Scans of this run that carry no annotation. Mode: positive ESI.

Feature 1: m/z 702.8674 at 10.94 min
strong (>30%): 158.9613 226.9505 430.9095
medium (5-30%): 165.0538 227.0091 261.1809 294.9413 362.9229 424.4738 431.9283 436.3532 494.5624 498.9014 519.3575 522.6057 566.8923 569.3728 631.4829 634.8736 659.3368 700.4922 700.5520

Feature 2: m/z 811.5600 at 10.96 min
strong (>30%): 811.5528
medium (5-30%): 226.9491 243.0474 301.0924 373.1099 443.1870 497.3110 513.3038 569.3303 793.5396 794.5463 809.5317
weak (<5%): 374.1116 423.2826 439.2685 457.2161 471.2163 498.3054 584.3495 597.3560 681.4248 709.4507

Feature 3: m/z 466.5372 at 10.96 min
strong (>30%): 466.5327
medium (5-30%): 99.1197 163.1084 171.0002 185.8884 187.0326 226.9527 258.2459 275.1554 313.2933 320.2255 366.1865 371.2120 419.3145 425.2408 427.2131 429.3508 430.8949 463.3927 463.7741 464.3015 464.5331

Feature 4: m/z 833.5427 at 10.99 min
strong (>30%): 665.3878 666.3878 707.4332 833.5341
medium (5-30%): 226.9507 371.1670 387.1324 391.2801 409.1437 430.9108 441.2883 498.3085 566.8882 569.3271 570.3293 625.3542 667.4050 702.8719 706.4215 708.4403 816.5386 829.5773

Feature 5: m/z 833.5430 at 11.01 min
strong (>30%): 665.3851 707.4354 833.5372
medium (5-30%): 185.0410 226.9495 313.2726 315.1053 369.1556 371.1609 497.3086 498.3088 545.3730 569.3337 625.3568 626.3536 628.3654 666.3881 702.8663 708.4389 815.5204 816.5389 831.5179

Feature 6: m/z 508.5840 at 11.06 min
strong (>30%): 508.5799
medium (5-30%): 226.9498 439.1537 441.2936 442.3059
weak (<5%): 184.8886 205.1524 240.2627 283.3205 284.2969 329.2422 334.8164 421.2162 442.3482 442.8716 443.3325 449.2568 466.3283 505.3349 505.4423 505.5037 506.4707

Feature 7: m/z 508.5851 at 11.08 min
strong (>30%): 441.2966 508.5834
medium (5-30%): 226.9492 492.5832 506.5534
weak (<5%): 190.1020 198.1546 203.0284 256.3047 312.3184 318.0674 335.2936 355.3750 371.1586 392.2518 396.8060 441.3608 471.8200 491.5324 492.5081 505.3849 506.3587

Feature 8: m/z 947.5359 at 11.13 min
strong (>30%): 811.5533 812.5591
medium (5-30%): 199.0583 226.9505 340.9813 373.1107 461.3572 485.2232 497.3041 513.2949 537.2842 538.3105 555.3121 569.3323 639.4001 669.4267 793.5332 794.5513 811.6131 813.5610 817.5566 945.6041

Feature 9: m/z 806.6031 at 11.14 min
strong (>30%): 201.0367 301.0907 313.2723 315.1057 373.1108 385.1827 461.3560 497.3092 507.3728 569.3244 597.3647 669.4071 681.4187
medium (5-30%): 185.0421 415.1538 423.2699 485.2341 499.2440 513.2642 513.2949 583.3403 793.5373

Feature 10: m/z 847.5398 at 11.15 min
strong (>30%): 844.5776 845.0877 845.5692 847.5354
medium (5-30%): 158.9675 192.1465 226.9531 294.9485 311.2151 318.1776 336.8262 362.9218 494.5644 523.3843 543.2919 545.3114 570.2883 588.4782 702.8524 843.5693 844.0707 845.0176

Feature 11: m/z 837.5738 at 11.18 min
strong (>30%): 226.9513 566.8864 837.5684
medium (5-30%): 294.9370 362.9288 371.1728 373.1141 385.1871 430.9165 457.2030 523.3256 581.3575 591.4905 625.3564 634.8783 637.3823 702.8583 707.4362 708.4355 833.5482 834.5457 835.5353

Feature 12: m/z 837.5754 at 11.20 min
strong (>30%): 226.9521 837.5677
medium (5-30%): 313.2731 371.1650 373.1140 429.1796 430.9172 457.2090 498.8980 539.3282 566.8937 582.3538 596.3458 625.3577 626.3558 665.4264 702.8724 707.4406 819.5593 833.5282 834.5561 835.5496

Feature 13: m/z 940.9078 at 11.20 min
strong (>30%): 522.5955 523.6014
medium (5-30%): 226.9529 227.9540 228.9540 242.9330 334.2747 362.9273 430.9178 442.3115 447.9173 493.2427 498.9071 524.6082 597.3724 634.8824 686.4736 702.8651 885.7773 937.6995 937.9036 938.6409

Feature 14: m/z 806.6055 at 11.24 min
strong (>30%): 681.4211
medium (5-30%): 313.2729 425.1811 497.3098 682.4253
weak (<5%): 301.0870 315.1082 373.1060 397.1915 537.3044 793.5419

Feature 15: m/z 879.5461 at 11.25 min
strong (>30%): 537.3016 681.4185 682.4240 811.5535 812.5562 833.5355
medium (5-30%): 259.0777 299.0717 311.0084 341.2014 497.3116 498.3111 538.3058 539.3059 555.3130 577.2908 683.4188 793.5400 813.5609 814.5657 834.5394 835.5431

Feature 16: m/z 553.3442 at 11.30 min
strong (>30%): 497.2782 498.2845
medium (5-30%): 137.1324 147.0454 226.9624 312.7826 362.9376 441.2119 442.2361 499.2921 550.3502 550.6292 551.5041 551.6373 551.7098
weak (<5%): 211.1275 252.2330 283.0556 300.2838 352.7980 497.4050 538.3049

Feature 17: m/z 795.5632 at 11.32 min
strong (>30%): 795.5574
medium (5-30%): 226.9531 263.1252 497.3080 498.3101 539.3177 540.3232 791.4727 793.5340
weak (<5%): 135.1167 158.9644 203.0565 239.2393 243.0826 313.2720 320.8667 337.2708 339.0428 517.0236 524.8141 616.3099 660.8497

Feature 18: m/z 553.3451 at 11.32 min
strong (>30%): 497.2780 498.2794
medium (5-30%): 441.2151 495.2366 499.2830 550.6249
weak (<5%): 158.9637 236.0545 263.1367 264.2776 323.7288 386.1517 442.2138 488.1664 497.3871 497.4315 500.2878 520.3235 532.4770 538.3011 549.4119 551.3497

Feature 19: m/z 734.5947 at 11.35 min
strong (>30%): 338.2642 734.5860
medium (5-30%): 108.0425 158.9624 226.9510 339.2761 362.9235 366.2319 430.9102 450.3054 450.3348 452.3607 520.3958 548.4459 562.4387 566.8813 592.4551 618.4724 665.4588 716.5749 731.6462 732.5761

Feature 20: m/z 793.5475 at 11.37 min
strong (>30%): 793.5406
medium (5-30%): 107.0517 175.1447 184.8896 239.2359 497.3067 498.3120 522.5841 537.3032 613.4811 721.5327 791.5773
weak (<5%): 107.9659 153.1285 158.9610 263.2365 312.0117 314.2764 334.2294 373.1658 738.0120 757.5396

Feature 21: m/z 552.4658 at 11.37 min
strong (>30%): 497.2776 552.4606
medium (5-30%): 135.1142 143.1256 148.1212 250.2535 262.2519 263.2514 266.2774 272.2179 280.2606 282.2697 298.2684 299.2689 413.2590 430.9145 524.3895 534.4568 549.4142 550.4078 550.4609 550.6259

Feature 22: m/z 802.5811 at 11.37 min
strong (>30%): 338.2650 734.5881 735.5853 756.5657
medium (5-30%): 286.1779 339.2712 362.2659 362.9213 394.2537 395.2644 430.9336 492.3560 520.3967 546.4545 548.4180 562.4481 632.4799 716.5838 718.6326 736.5983 757.5771 758.5781

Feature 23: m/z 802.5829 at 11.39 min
strong (>30%): 338.2657 734.5887 735.5887
medium (5-30%): 158.9612 286.1782 339.2696 394.2522 395.2561 408.2758 422.2824 450.3254 498.9078 520.3951 522.3901 632.4842 633.4730 640.4564 716.5826 717.5776 736.5958 756.5714 757.5823

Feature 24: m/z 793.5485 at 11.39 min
strong (>30%): 793.5406
medium (5-30%): 127.0756 158.9662 201.0478 216.9245 233.2313 338.2663 371.1849 402.1040 452.2775 497.3160 498.3067 519.0530 537.3030 539.3120 539.3535 594.4697 657.4413 660.8048 734.5866 751.6004 791.4911

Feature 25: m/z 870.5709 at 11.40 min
strong (>30%): 338.2643 734.5870 735.5954
medium (5-30%): 226.9510 302.2113 339.2655 340.2643 362.9354 395.2732 430.9141 436.2907 493.3691 520.3885 521.4272 562.4373 563.4474 580.4600 619.4662 716.5793 717.5768 736.5944 867.5788

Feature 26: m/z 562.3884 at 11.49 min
strong (>30%): 180.0995 559.3804 562.3870
medium (5-30%): 226.9538 227.9550 268.2665 282.2698 289.9217 294.9417 330.8415 362.9282 405.2706 423.3107 424.3063 430.9122 483.0404 494.1266 510.5659 559.4255 559.5605 560.4010 560.4657

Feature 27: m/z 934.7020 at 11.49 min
strong (>30%): 226.9507 934.6954
medium (5-30%): 158.9619 229.0683 338.2679 430.9149 443.3413 522.5947 581.3475 604.4549 605.4576 634.8838 637.4139 702.8392 717.5854 734.5836 756.5725 762.5652 792.5596 804.5304 892.5397 916.6713

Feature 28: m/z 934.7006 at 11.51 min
strong (>30%): 226.9521 580.3408 804.5585 934.6905
medium (5-30%): 158.9644 199.0546 227.9547 320.2594 338.2611 498.9004 510.3382 522.6027 581.3485 594.3566 605.4464 707.5212 720.5018 734.5862 762.5408 793.5671 805.5576 807.5894

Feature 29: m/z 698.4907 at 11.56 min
strong (>30%): 226.9501 698.4825
medium (5-30%): 158.9637 185.7934 218.9137 243.1836 264.1935 311.2977 362.9206 430.9136 446.2274 566.8879 608.0320 610.0656 634.8842 675.4450 688.0104 694.4677
weak (<5%): 179.1156 263.2336 493.5461 689.1751

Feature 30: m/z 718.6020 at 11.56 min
strong (>30%): 718.5931
medium (5-30%): 158.9626 226.9527 252.8855 300.3079 362.9258 388.8559 429.3754 490.3192 494.5646 525.3843 527.3935 635.9214 648.3738 651.7332 658.6005 670.4883 685.4756 686.4452 715.5756 716.5404 716.7900

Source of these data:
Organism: Cyanobacteria
Instrument: maXis
Preparation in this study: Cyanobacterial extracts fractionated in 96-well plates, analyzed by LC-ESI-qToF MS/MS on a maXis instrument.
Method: LC-ESI-qToF MS/MS, maXis
Project: Cyanobacteria
MassIVE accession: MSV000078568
